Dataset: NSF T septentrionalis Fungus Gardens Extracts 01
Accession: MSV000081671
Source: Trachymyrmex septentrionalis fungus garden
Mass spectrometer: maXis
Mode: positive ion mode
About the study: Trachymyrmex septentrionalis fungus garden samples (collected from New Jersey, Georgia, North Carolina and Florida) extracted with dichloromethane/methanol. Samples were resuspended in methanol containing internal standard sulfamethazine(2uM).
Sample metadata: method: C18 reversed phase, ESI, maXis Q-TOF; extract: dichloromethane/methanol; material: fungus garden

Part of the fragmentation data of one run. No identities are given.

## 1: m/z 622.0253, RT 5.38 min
• 193.0294[157]
• 196.1109[178]
• 202.1070[133]
• 254.9739[139]
• 293.1310[121]
• 294.9450[82]
• 322.9802[130]
• 387.2596[94]
• 390.0217[116]
• 409.1612[144]
• 415.0997[113]
• 419.3283[96]
• 453.8933[84]
• 455.9890[140]
• 475.0456[108]
• 477.2977[86]
• 499.1411[185]
• 505.0866[79]
• 539.2379[111]
• 541.0005[154]
• 547.9905[111]
• 622.0300[999]

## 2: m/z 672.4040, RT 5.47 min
• 185.0988[608]
• 186.1004[160]
• 195.1420[149]
• 229.0915[256]
• 232.0903[140]
• 283.1701[154]
• 284.2167[150]
• 314.0211[142]
• 409.1978[120]
• 422.9127[142]
• 425.3143[125]
• 429.1714[154]
• 503.1947[209]
• 520.6352[129]
• 559.0323[162]
• 594.3964[170]
• 610.4057[160]
• 619.1896[144]
• 628.4156[999]
• 629.4149[306]
• 651.3897[145]
• 672.3987[279]

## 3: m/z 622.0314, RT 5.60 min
• 241.0565[183]
• 256.1648[129]
• 338.8890[102]
• 357.2241[125]
• 382.9820[152]
• 385.9861[150]
• 405.0704[125]
• 415.9826[102]
• 436.9584[210]
• 441.0138[173]
• 457.2838[123]
• 467.8788[96]
• 473.0740[119]
• 500.9752[119]
• 508.5828[183]
• 511.0023[121]
• 526.8979[179]
• 537.0636[129]
• 547.2845[127]
• 597.2253[135]
• 619.1090[139]
• 622.0340[999]

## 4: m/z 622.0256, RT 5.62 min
• 185.1341[141]
• 265.2397[111]
• 298.9203[190]
• 362.8359[129]
• 374.8998[156]
• 397.9875[151]
• 409.2718[178]
• 416.8327[129]
• 424.7616[258]
• 443.0496[106]
• 467.5102[276]
• 484.0842[113]
• 506.8115[149]
• 512.1956[133]
• 522.1771[104]
• 553.4410[137]
• 565.2934[156]
• 566.9006[123]
• 567.3611[129]
• 586.0204[151]
• 603.0671[147]
• 622.0232[999]

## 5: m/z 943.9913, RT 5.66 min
• 415.0586[112]
• 525.3109[95]
• 535.1407[87]
• 544.8102[96]
• 555.2827[75]
• 556.9791[108]
• 586.9946[106]
• 601.6699[152]
• 609.0510[73]
• 614.1544[113]
• 622.8784[148]
• 681.6943[87]
• 692.0967[75]
• 724.8650[146]
• 751.1530[80]
• 752.4988[110]
• 763.0347[82]
• 769.3843[74]
• 778.7480[121]
• 804.9982[80]
• 829.0017[105]
• 943.9968[999]

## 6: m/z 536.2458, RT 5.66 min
• 212.1258[98]
• 214.1570[106]
• 215.1625[110]
• 225.0145[100]
• 225.0365[114]
• 231.0786[111]
• 236.1490[153]
• 285.1895[116]
• 292.1942[172]
• 296.1633[243]
• 325.2670[100]
• 333.9116[106]
• 351.1955[113]
• 356.1826[487]
• 357.1898[100]
• 400.9350[105]
• 416.2076[272]
• 417.2030[317]
• 438.8446[130]
• 447.9604[118]
• 476.2268[999]
• 477.2413[124]

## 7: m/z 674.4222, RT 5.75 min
• 205.0463[83]
• 245.0843[999]
• 246.0951[167]
• 247.0966[114]
• 282.8416[77]
• 292.2140[120]
• 313.2644[87]
• 314.1571[114]
• 327.0493[137]
• 342.9706[125]
• 345.9069[100]
• 409.1843[85]
• 451.0750[78]
• 479.1537[89]
• 479.2867[133]
• 537.6960[116]
• 542.1379[110]
• 575.5129[90]
• 599.3797[105]
• 619.2477[101]
• 643.2040[79]
• 672.5710[102]

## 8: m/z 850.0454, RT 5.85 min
• 240.1833[40]
• 301.2222[37]
• 375.0323[40]
• 394.9249[36]
• 437.1910[651]
• 438.1928[51]
• 438.2829[34]
• 467.2273[40]
• 551.0234[38]
• 637.0581[39]
• 648.8760[35]
• 654.2148[38]
• 674.8915[33]
• 679.2825[33]
• 699.2704[33]
• 752.5414[34]
• 755.5222[35]
• 773.9167[43]
• 807.9989[999]
• 809.0260[127]
• 810.0551[52]
• 811.9326[42]

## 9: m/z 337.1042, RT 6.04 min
• 194.9642[52]
• 203.1595[54]
• 205.0128[57]
• 225.1305[91]
• 233.1530[60]
• 241.1243[23]
• 251.0450[58]
• 252.0904[61]
• 256.2646[93]
• 267.0622[55]
• 271.7982[36]
• 319.0483[85]
• 337.1016[999]

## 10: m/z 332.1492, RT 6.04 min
• 197.1276[140]
• 267.0518[81]
• 268.0529[126]
• 268.2650[939]
• 269.2672[999]
• 270.2679[112]
• 276.1492[62]
• 285.0646[143]
• 289.1388[54]
• 299.9806[118]
• 301.0371[59]

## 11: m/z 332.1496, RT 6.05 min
• 203.1383[84]
• 212.2081[70]
• 233.1854[112]
• 241.0368[40]
• 249.0446[83]
• 249.1847[70]
• 253.0346[84]
• 268.2596[125]
• 269.2666[999]
• 270.2659[75]
• 271.2710[90]
• 296.9194[67]
• 313.2054[42]
• 317.1762[85]

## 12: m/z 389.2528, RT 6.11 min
• 185.1970[25]
• 210.9688[61]
• 214.9262[48]
• 219.1151[48]
• 227.0896[64]
• 230.9537[67]
• 252.9222[83]
• 270.9433[58]
• 302.9238[57]
• 326.1362[74]
• 331.2144[43]
• 332.7375[46]
• 337.2060[42]
• 355.3140[78]
• 368.9805[50]
• 373.0807[48]
• 373.1576[60]
• 387.1446[47]
• 389.2517[999]

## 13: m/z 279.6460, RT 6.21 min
• 166.0574[143]
• 181.0242[532]
• 184.0742[298]
• 189.0053[243]
• 203.0986[230]
• 204.1089[240]
• 205.0998[237]
• 205.8624[120]
• 214.0434[162]
• 219.0842[217]
• 219.1114[253]
• 219.2078[204]
• 240.0982[999]
• 243.9946[260]
• 274.0621[240]
• 277.1783[217]

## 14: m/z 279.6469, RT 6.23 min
• 184.0770[484]
• 213.1638[223]
• 224.1519[315]
• 233.0676[100]
• 235.1702[296]
• 240.0976[999]
• 242.0656[392]
• 243.0433[234]
• 258.0392[258]

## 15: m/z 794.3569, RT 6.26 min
• 177.1223[138]
• 200.9769[184]
• 289.9793[197]
• 292.2029[251]
• 321.1410[148]
• 335.1552[140]
• 492.8567[168]
• 561.8448[158]
• 576.9755[142]
• 615.2867[182]
• 646.1201[223]
• 648.2770[152]
• 663.0355[144]
• 673.0616[144]
• 675.3141[272]
• 730.0411[154]
• 734.3290[434]
• 735.3430[150]
• 736.3286[205]
• 739.1085[150]
• 779.1463[190]
• 794.3546[999]

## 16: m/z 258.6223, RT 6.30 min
• 167.0732[845]
• 172.1246[377]
• 176.9578[559]
• 184.8288[790]
• 186.8286[712]
• 188.0765[684]
• 192.9616[999]
• 204.0248[496]
• 204.8441[391]
• 210.9753[762]
• 220.2115[622]
• 228.9697[873]
• 229.0573[712]
• 230.9917[670]
• 235.0919[461]
• 238.8631[538]
• 239.1445[601]
• 240.2355[684]
• 240.8231[538]
• 242.8547[552]
• 256.2642[762]
• 256.8680[964]

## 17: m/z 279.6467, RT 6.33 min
• 162.9493[301]
• 184.0679[999]
• 191.0829[484]
• 192.9630[520]
• 201.0334[326]
• 203.0631[372]
• 210.9707[479]
• 228.9713[235]
• 230.0428[540]
• 237.1047[550]
• 240.0356[311]
• 240.0997[255]
• 244.0215[245]
• 250.1089[392]
• 251.0379[260]
• 254.9927[673]
• 261.0813[474]
• 264.0388[326]
• 271.1380[606]
• 273.9353[326]
• 277.0516[398]

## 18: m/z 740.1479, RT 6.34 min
• 280.1459[323]
• 285.1231[176]
• 305.1541[206]
• 381.1871[181]
• 401.0379[172]
• 415.2093[225]
• 422.6590[164]
• 435.7715[164]
• 448.1312[202]
• 484.2490[183]
• 594.2619[224]
• 599.5008[999]
• 600.5020[323]
• 608.1541[180]
• 616.1650[164]
• 635.1383[172]
• 641.0674[185]
• 667.0875[168]
• 692.1414[170]
• 706.2652[166]
• 737.4985[573]
• 738.5035[457]

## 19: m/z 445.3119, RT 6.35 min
• 189.0928[47]
• 233.1399[55]
• 242.7919[70]
• 261.1484[49]
• 263.9483[81]
• 294.2778[85]
• 297.1243[45]
• 301.2108[49]
• 311.1357[58]
• 318.2150[62]
• 321.2057[40]
• 323.2233[40]
• 329.1830[31]
• 331.1985[62]
• 362.1863[37]
• 411.1689[71]
• 431.1985[56]
• 445.3127[999]

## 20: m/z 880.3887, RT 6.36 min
• 178.0833[80]
• 223.1170[77]
• 252.1293[90]
• 263.2463[83]
• 378.2414[135]
• 381.1881[84]
• 433.2353[72]
• 599.5016[92]
• 611.3581[77]
• 659.3145[78]
• 662.3318[82]
• 738.9072[80]
• 757.4413[83]
• 787.4876[77]
• 808.4726[84]
• 810.5020[97]
• 819.8171[86]
• 820.3725[223]
• 821.3969[203]
• 823.7642[77]
• 827.4400[85]
• 880.3961[999]

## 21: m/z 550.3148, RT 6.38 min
• 178.8887[94]
• 180.1094[104]
• 194.8750[88]
• 239.9745[86]
• 245.2263[79]
• 273.1650[70]
• 298.8169[80]
• 305.0238[71]
• 335.1451[81]
• 337.2758[999]
• 338.2761[416]
• 339.2942[65]
• 340.2197[78]
• 367.0870[104]
• 379.3000[66]
• 389.0516[72]
• 407.0484[68]
• 415.1785[81]
• 428.8866[72]
• 447.0510[83]
• 459.0226[86]
• 474.1949[69]

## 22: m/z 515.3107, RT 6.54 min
• 238.9626[52]
• 239.2997[58]
• 240.1017[51]
• 303.1126[63]
• 311.0794[44]
• 313.2736[137]
• 329.1730[45]
• 330.9966[60]
• 331.6967[84]
• 362.0690[47]
• 385.1990[38]
• 386.9701[65]
• 441.2479[36]
• 453.9419[40]
• 456.6536[40]
• 459.2455[999]
• 460.2463[66]
• 478.3251[74]
• 479.3347[92]
• 479.3768[51]
• 496.2636[68]
• 513.3268[38]

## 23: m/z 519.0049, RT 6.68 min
• 184.0738[999]
• 185.0743[32]
• 312.9592[34]
• 339.2788[64]
• 353.1927[34]
• 395.4791[52]
• 445.2714[43]
• 474.8959[31]
• 480.2512[32]
• 480.4808[71]
• 504.3409[193]
• 505.3411[41]

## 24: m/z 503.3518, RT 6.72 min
• 196.0679[109]
• 216.8562[113]
• 229.1413[47]
• 288.8156[116]
• 307.2347[86]
• 321.0192[81]
• 328.0954[106]
• 333.1701[109]
• 337.0960[86]
• 355.1818[105]
• 389.2469[40]
• 409.1653[52]
• 426.0205[67]
• 503.3589[999]

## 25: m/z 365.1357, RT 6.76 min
• 204.8447[78]
• 206.1036[118]
• 209.1206[64]
• 218.1135[86]
• 241.0524[118]
• 260.1484[91]
• 263.0501[59]
• 272.9094[142]
• 277.0750[80]
• 283.9285[82]
• 284.2970[211]
• 288.8958[64]
• 311.1833[43]
• 325.1672[80]
• 365.1359[999]

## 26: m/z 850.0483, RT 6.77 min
• 185.1818[88]
• 239.2333[60]
• 295.9794[115]
• 324.9706[67]
• 365.1549[60]
• 369.2020[88]
• 394.9985[93]
• 395.2247[62]
• 429.0855[83]
• 456.7983[58]
• 469.2803[90]
• 502.3221[74]
• 558.0793[64]
• 575.4210[82]
• 587.7966[66]
• 590.5301[63]
• 595.1474[60]
• 614.3091[58]
• 642.3032[59]
• 675.3633[60]
• 807.9946[999]
• 808.9928[215]

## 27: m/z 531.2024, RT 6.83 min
• 189.1613[55]
• 213.0096[66]
• 228.1369[54]
• 268.1651[79]
• 285.1021[266]
• 303.1136[194]
• 324.2225[69]
• 351.1845[61]
• 370.2371[85]
• 386.4756[63]
• 395.4752[55]
• 405.1540[52]
• 412.9157[54]
• 413.1473[173]
• 434.2012[65]
• 451.3235[116]
• 489.3024[56]
• 495.2235[999]
• 496.2275[206]
• 497.2299[122]
• 511.0620[54]
• 531.2012[752]

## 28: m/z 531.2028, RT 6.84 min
• 185.0114[100]
• 210.9965[109]
• 235.1445[118]
• 248.1216[178]
• 269.1870[140]
• 278.1232[129]
• 283.2613[105]
• 285.0982[180]
• 303.1073[350]
• 305.1923[120]
• 312.9662[158]
• 319.1941[109]
• 324.2350[98]
• 340.1906[118]
• 370.2413[98]
• 405.0829[95]
• 413.1520[198]
• 451.3228[105]
• 495.1808[126]
• 495.2306[641]
• 496.2297[374]
• 531.2024[999]

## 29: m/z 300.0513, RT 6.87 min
• 172.0904[78]
• 173.0944[94]
• 186.2201[124]
• 187.2198[63]
• 241.0975[58]
• 259.1923[48]
• 268.0905[75]
• 285.0401[76]
• 298.3457[999]

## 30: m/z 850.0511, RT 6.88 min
• 233.1360[55]
• 239.1125[61]
• 243.1317[59]
• 245.1234[60]
• 288.0275[66]
• 305.1857[51]
• 396.1254[50]
• 417.2129[67]
• 441.2445[66]
• 526.6157[49]
• 548.2269[51]
• 558.3440[55]
• 575.4985[53]
• 649.3464[52]
• 674.6481[50]
• 675.9830[107]
• 690.3081[62]
• 751.5090[51]
• 763.4213[72]
• 807.9971[999]
• 809.0106[95]
• 809.1278[56]

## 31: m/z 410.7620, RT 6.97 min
• 189.1649[153]
• 197.1315[310]
• 209.1180[165]
• 240.0365[159]
• 255.1584[182]
• 275.2810[144]
• 278.2141[180]
• 284.1594[163]
• 284.2076[155]
• 302.1979[206]
• 319.1896[791]
• 319.3337[163]
• 320.1959[221]
• 321.2173[168]
• 337.2078[999]
• 339.2101[187]
• 346.3665[180]
• 350.3040[201]
• 353.1732[276]
• 355.2159[180]
• 377.1925[210]
• 380.0954[176]

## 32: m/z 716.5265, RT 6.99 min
• 230.8487[169]
• 259.0855[156]
• 266.2590[139]
• 301.1331[152]
• 307.2129[177]
• 331.1012[184]
• 363.1654[218]
• 367.2130[147]
• 412.0414[158]
• 426.1192[141]
• 439.1418[152]
• 453.2124[145]
• 519.2843[237]
• 532.2173[190]
• 553.5074[154]
• 575.5031[999]
• 576.5060[922]
• 577.5188[572]
• 594.3252[158]
• 625.2296[166]
• 695.4532[171]
• 714.2912[164]

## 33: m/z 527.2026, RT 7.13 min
• 180.0634[107]
• 184.0726[999]
• 247.2040[71]
• 268.2693[129]
• 272.9158[85]
• 296.1480[108]
• 315.9362[89]
• 341.3015[151]
• 357.1992[98]
• 364.1498[66]
• 378.7504[111]
• 383.0963[85]
• 385.1286[139]
• 400.0935[73]
• 407.1429[87]
• 408.1714[94]
• 461.3432[81]
• 468.0111[73]
• 489.9922[72]
• 490.2354[87]
• 525.0051[71]
• 527.2032[387]

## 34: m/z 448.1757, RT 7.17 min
• 173.0978[116]
• 173.1297[107]
• 179.0182[108]
• 191.1072[105]
• 213.1618[179]
• 255.2101[150]
• 256.2127[115]
• 283.1978[158]
• 287.2129[128]
• 298.0510[103]
• 307.2383[105]
• 311.2369[138]
• 337.1493[144]
• 349.2368[144]
• 404.1781[175]
• 404.2070[246]
• 409.3463[152]
• 410.3684[116]
• 419.2155[123]
• 427.3449[143]
• 429.3878[134]
• 448.1746[999]

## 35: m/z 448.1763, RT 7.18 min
• 190.1560[106]
• 208.9541[84]
• 210.9730[108]
• 215.1453[102]
• 224.1588[102]
• 227.1754[77]
• 233.1536[88]
• 242.0763[144]
• 255.2014[77]
• 258.2328[104]
• 269.1851[82]
• 278.0031[77]
• 287.1977[133]
• 319.1998[79]
• 336.1953[82]
• 339.1712[79]
• 389.1308[95]
• 404.1816[434]
• 406.1794[77]
• 420.1394[88]
• 427.3678[91]
• 448.1790[999]

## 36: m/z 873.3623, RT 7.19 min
• 404.1869[150]
• 448.1765[999]
• 449.1786[199]
• 450.1729[117]
• 502.3310[58]

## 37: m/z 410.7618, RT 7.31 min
• 184.0702[90]
• 187.1444[90]
• 197.0827[74]
• 217.1938[67]
• 229.0848[92]
• 242.1038[135]
• 258.0322[92]
• 319.1960[270]
• 320.1978[205]
• 321.2111[64]
• 337.2031[999]
• 338.2030[98]
• 350.9476[88]
• 355.2214[300]
• 357.1755[91]
• 357.2261[149]
• 362.2424[70]
• 375.1805[51]
• 390.2541[102]
• 395.3636[44]
• 408.9139[107]
• 409.2193[162]

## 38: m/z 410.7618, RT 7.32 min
• 184.0703[95]
• 195.1182[66]
• 237.9861[72]
• 267.0947[65]
• 284.2654[64]
• 307.2649[96]
• 312.7484[104]
• 319.1946[583]
• 320.2043[236]
• 321.1996[130]
• 330.7730[68]
• 335.1984[63]
• 337.2025[999]
• 338.2065[351]
• 339.2065[160]
• 340.7385[69]
• 350.3007[76]
• 355.2194[239]
• 356.2137[147]
• 369.1303[91]
• 391.8185[63]
• 392.3133[65]

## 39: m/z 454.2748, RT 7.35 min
• 200.0891[74]
• 227.0134[110]
• 239.1417[999]
• 240.1462[110]
• 288.9175[80]
• 302.7406[85]
• 309.1788[53]
• 310.9948[72]
• 316.9979[58]
• 325.0133[55]
• 335.1870[180]
• 343.2073[59]
• 349.9088[67]
• 358.2449[60]
• 362.8017[32]
• 395.2060[75]
• 400.2426[55]
• 404.2741[91]

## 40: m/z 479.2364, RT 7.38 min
• 189.0497[152]
• 225.0157[146]
• 254.0908[98]
• 263.1250[999]
• 279.8048[119]
• 285.0465[137]
• 301.1597[115]
• 309.2234[94]
• 309.2466[94]
• 310.1232[286]
• 311.1584[174]
• 350.1467[81]
• 367.1460[221]
• 378.2802[91]
• 385.2317[283]
• 386.2066[94]
• 402.0219[95]
• 405.2799[106]
• 432.2294[200]
• 433.2300[88]
• 436.0144[94]
• 477.2173[88]

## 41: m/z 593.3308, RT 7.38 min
• 204.1822[32]
• 231.2149[29]
• 238.0271[33]
• 283.2608[32]
• 293.2049[40]
• 311.2584[24]
• 337.2136[46]
• 338.2280[27]
• 388.1208[44]
• 399.2240[28]
• 402.8782[49]
• 403.0882[30]
• 404.8870[34]
• 449.0989[21]
• 454.2817[22]
• 454.7835[51]
• 467.2491[42]
• 502.3232[32]
• 503.3415[36]
• 534.3373[22]
• 590.2857[28]
• 593.3289[999]

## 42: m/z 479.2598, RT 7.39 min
• 189.0522[999]
• 205.0273[471]
• 206.0340[209]
• 209.1350[164]
• 211.1190[199]
• 254.0039[175]
• 263.1241[755]
• 264.1269[162]
• 310.1255[135]
• 317.1540[582]
• 318.1622[639]
• 319.1608[237]
• 350.1516[586]
• 351.1629[143]
• 354.2367[100]
• 355.2077[113]
• 366.1365[131]
• 367.1407[383]
• 369.1345[182]
• 371.2356[108]
• 385.2320[175]
• 477.3179[178]

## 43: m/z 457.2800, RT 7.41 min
• 179.0534[126]
• 180.0570[45]
• 229.1561[47]
• 277.1614[999]
• 278.1630[219]
• 279.1608[34]
• 295.1729[916]
• 296.1735[180]
• 297.1674[45]

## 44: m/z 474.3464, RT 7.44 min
• 179.0297[136]
• 195.1266[112]
• 235.1460[154]
• 236.9247[119]
• 249.1546[158]
• 258.0159[97]
• 263.0102[94]
• 275.2029[80]
• 277.1590[816]
• 295.1685[999]
• 296.1762[437]
• 325.2709[148]
• 337.2054[331]
• 339.2052[106]
• 363.1532[133]
• 364.1669[89]
• 400.1422[109]
• 415.2426[148]
• 433.1406[117]
• 454.3082[94]
• 457.1249[94]
• 457.2789[97]

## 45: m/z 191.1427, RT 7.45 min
• 175.1129[103]
• 176.1094[26]
• 191.1413[999]

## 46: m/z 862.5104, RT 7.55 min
• 283.0261[169]
• 324.1463[142]
• 436.0658[128]
• 497.2415[128]
• 502.3241[150]
• 504.3445[175]
• 599.5057[510]
• 600.5024[338]
• 601.5184[216]
• 602.5142[249]
• 604.5363[201]
• 619.4656[175]
• 621.4788[514]
• 622.5074[212]
• 623.4919[151]
• 743.4635[175]
• 745.4704[532]
• 746.4826[231]
• 797.5322[128]
• 804.5452[999]
• 805.5734[389]
• 806.5562[237]

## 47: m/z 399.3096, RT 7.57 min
• 192.9607[654]
• 272.2429[525]
• 277.0938[590]
• 289.1139[618]
• 308.2910[288]
• 335.1866[410]
• 337.2075[848]
• 339.2026[510]
• 343.1760[439]
• 357.1489[827]
• 359.1887[999]
• 360.1924[367]
• 383.2418[474]

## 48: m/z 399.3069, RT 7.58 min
• 231.1157[83]
• 240.1378[79]
• 261.1371[54]
• 267.0214[91]
• 269.0992[98]
• 283.1024[147]
• 296.1973[105]
• 313.2181[70]
• 317.1300[94]
• 320.3024[37]
• 329.2015[114]
• 332.0230[66]
• 333.1635[47]
• 341.1883[64]
• 357.1516[149]
• 359.1885[300]
• 369.1873[136]
• 384.3293[98]
• 397.3042[105]
• 399.3089[999]

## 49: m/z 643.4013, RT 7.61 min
• 197.0754[60]
• 247.1084[44]
• 283.2618[46]
• 331.1042[50]
• 341.1785[404]
• 342.1789[130]
• 343.2398[55]
• 344.2153[55]
• 346.0676[64]
• 358.9097[45]
• 359.1869[999]
• 360.1971[64]
• 376.2571[45]
• 377.1993[310]
• 378.1963[73]
• 385.1130[52]
• 409.2091[46]
• 483.2223[48]
• 502.3262[107]
• 585.2606[48]
• 587.3506[62]
• 643.3989[64]

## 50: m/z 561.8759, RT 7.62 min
• 301.1930[108]
• 319.1964[150]
• 337.2062[999]
• 337.4189[119]
• 338.2094[216]
• 340.2469[102]
• 341.1909[88]
• 345.1656[133]
• 349.1540[138]
• 355.2092[199]
• 357.2384[97]
• 391.1894[95]
• 443.2593[138]
• 465.1219[92]
• 502.3228[979]
• 503.3273[443]
• 503.3815[144]
• 504.3440[225]
• 505.3481[105]
• 518.2010[103]
• 560.2072[105]
• 560.3209[141]

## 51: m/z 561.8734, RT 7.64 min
• 240.0964[144]
• 246.1779[97]
• 248.0041[150]
• 301.0712[112]
• 319.1956[558]
• 337.2034[903]
• 338.1149[144]
• 338.2386[125]
• 339.2199[111]
• 341.1984[117]
• 355.2151[149]
• 357.2322[123]
• 359.1966[105]
• 360.1850[99]
• 470.2614[100]
• 502.3293[999]
• 503.3306[310]
• 506.1485[102]
• 506.3451[99]
• 507.7264[129]
• 518.2921[125]
• 560.3362[108]

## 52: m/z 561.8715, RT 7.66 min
• 205.0352[79]
• 231.1332[89]
• 277.1230[80]
• 311.1288[106]
• 319.1936[233]
• 320.2004[131]
• 337.2029[521]
• 341.1909[66]
• 351.1591[76]
• 355.2184[163]
• 357.1534[73]
• 357.2368[105]
• 369.2230[96]
• 375.1045[64]
• 375.1534[69]
• 415.2261[85]
• 449.2349[96]
• 489.2457[72]
• 502.3290[999]
• 503.3283[309]
• 504.3410[97]
• 560.3381[71]

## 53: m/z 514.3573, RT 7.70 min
• 187.1562[94]
• 255.1583[81]
• 275.1073[98]
• 297.2982[64]
• 302.0717[65]
• 314.1944[126]
• 331.2001[108]
• 332.2129[65]
• 363.9530[67]
• 368.3510[104]
• 371.2409[118]
• 389.2517[249]
• 392.1518[81]
• 447.2912[339]
• 448.2936[104]
• 487.3226[111]
• 494.1875[85]
• 505.3374[156]
• 506.3319[72]
• 507.3335[147]
• 511.2072[999]
• 512.2113[291]

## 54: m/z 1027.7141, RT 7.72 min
• 184.0794[47]
• 245.1260[32]
• 252.0945[36]
• 337.1862[34]
• 346.2015[32]
• 446.2576[37]
• 462.0279[32]
• 521.2808[33]
• 541.2617[41]
• 575.5135[29]
• 637.2928[38]
• 661.3967[30]
• 745.4631[55]
• 746.4684[35]
• 753.4025[36]
• 786.5204[33]
• 793.9001[31]
• 804.5532[68]
• 805.5464[53]
• 896.3983[41]
• 914.4340[55]
• 1027.7111[999]

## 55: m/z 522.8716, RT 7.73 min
• 184.0940[689]
• 233.1739[674]
• 305.1176[402]
• 310.6922[325]
• 325.0883[325]
• 331.2122[456]
• 337.1977[330]
• 339.2010[354]
• 371.2355[500]
• 375.0538[373]
• 390.2686[437]
• 433.2379[330]
• 437.8413[441]
• 438.2142[388]
• 447.2971[999]
• 448.2781[398]
• 465.3233[354]
• 466.1926[364]
• 481.3221[320]
• 490.3112[373]
• 502.3244[694]
• 521.2972[451]

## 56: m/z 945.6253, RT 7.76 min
• 184.0804[180]
• 208.1018[198]
• 300.1663[192]
• 359.1894[999]
• 360.1940[284]
• 377.1972[712]
• 451.7191[175]
• 478.3275[165]
• 502.3370[165]
• 599.5212[165]
• 607.2847[187]
• 643.4053[913]
• 644.4096[626]
• 661.4148[621]
• 662.4164[370]
• 665.3970[187]
• 679.4228[330]
• 680.4189[317]
• 736.4778[188]
• 745.4763[319]
• 782.5676[173]
• 943.9753[187]

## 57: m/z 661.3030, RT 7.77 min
• 174.0889[21]
• 208.2028[27]
• 215.1805[18]
• 309.2772[21]
• 312.3153[19]
• 359.1931[39]
• 377.1932[49]
• 427.2046[21]
• 455.1351[108]
• 467.2918[19]
• 502.3289[17]
• 547.2758[24]
• 605.2363[160]
• 606.2469[31]
• 625.3906[26]
• 626.4050[17]
• 633.2988[24]
• 634.3118[23]
• 641.3235[18]
• 643.4000[56]
• 659.3768[20]
• 661.2980[999]

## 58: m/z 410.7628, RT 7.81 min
• 185.1325[88]
• 199.1454[49]
• 272.2355[71]
• 307.2458[57]
• 319.1917[390]
• 319.2788[61]
• 320.1978[59]
• 327.2400[73]
• 333.8062[55]
• 336.2760[67]
• 337.2041[999]
• 338.2107[183]
• 340.3022[55]
• 341.2032[80]
• 347.2597[52]
• 355.2193[153]
• 357.2452[71]
• 375.2255[78]
• 377.3236[55]
• 383.3311[61]
• 389.1089[55]
• 392.2814[51]

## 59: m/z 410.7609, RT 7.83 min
• 182.0316[54]
• 187.1081[50]
• 206.1626[65]
• 215.1365[42]
• 224.1053[88]
• 250.1057[70]
• 293.2262[60]
• 319.1923[408]
• 319.2575[54]
• 325.2166[99]
• 329.9989[45]
• 337.2039[999]
• 338.2112[143]
• 341.1700[44]
• 341.1997[65]
• 353.1945[52]
• 355.2086[173]
• 356.1882[44]
• 356.2063[49]
• 359.2132[47]
• 369.1137[50]
• 392.3004[41]

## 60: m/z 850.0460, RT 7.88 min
• 239.2425[74]
• 390.1524[79]
• 452.3919[50]
• 481.3435[59]
• 497.2814[82]
• 501.0114[49]
• 502.3259[96]
• 507.1525[50]
• 575.4936[180]
• 576.5125[90]
• 589.5034[74]
• 598.5574[55]
• 599.5207[62]
• 679.3098[49]
• 746.4938[55]
• 770.4869[58]
• 779.4541[69]
• 781.5607[53]
• 807.9990[999]
• 808.4592[53]
• 809.0066[171]
• 847.8911[49]

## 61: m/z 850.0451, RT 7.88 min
• 250.0493[53]
• 263.2483[64]
• 265.0596[64]
• 374.2144[46]
• 419.3012[43]
• 439.2231[49]
• 496.2892[60]
• 502.3535[47]
• 526.1624[45]
• 542.2158[44]
• 573.5074[62]
• 575.5007[304]
• 576.5101[140]
• 578.8179[80]
• 694.0177[51]
• 721.1857[47]
• 722.5030[51]
• 736.6555[55]
• 787.4885[46]
• 789.9675[53]
• 807.9984[999]
• 809.0112[175]

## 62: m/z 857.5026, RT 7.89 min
• 263.0435[123]
• 283.0175[723]
• 337.2710[163]
• 365.1367[121]
• 438.2308[99]
• 502.3286[645]
• 503.3299[240]
• 504.3535[136]
• 575.5120[265]
• 576.2527[642]
• 576.5051[252]
• 577.2554[193]
• 577.5161[139]
• 578.2540[187]
• 581.2264[116]
• 599.4983[999]
• 621.4910[104]
• 737.4455[116]
• 776.3636[100]
• 804.5535[176]
• 821.5385[159]
• 857.5090[160]

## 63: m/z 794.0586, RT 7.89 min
• 184.0494[113]
• 184.0713[999]
• 185.0695[125]
• 186.0760[204]
• 264.2679[103]
• 311.2800[114]
• 319.2604[130]
• 465.3062[122]
• 577.5229[191]
• 578.5373[113]
• 599.5066[159]
• 619.7562[114]
• 623.4922[116]
• 711.4230[215]
• 745.4764[750]
• 746.4774[157]
• 754.4652[107]
• 755.4832[189]
• 780.5443[111]
• 782.5640[683]
• 783.5709[254]
• 784.5970[129]
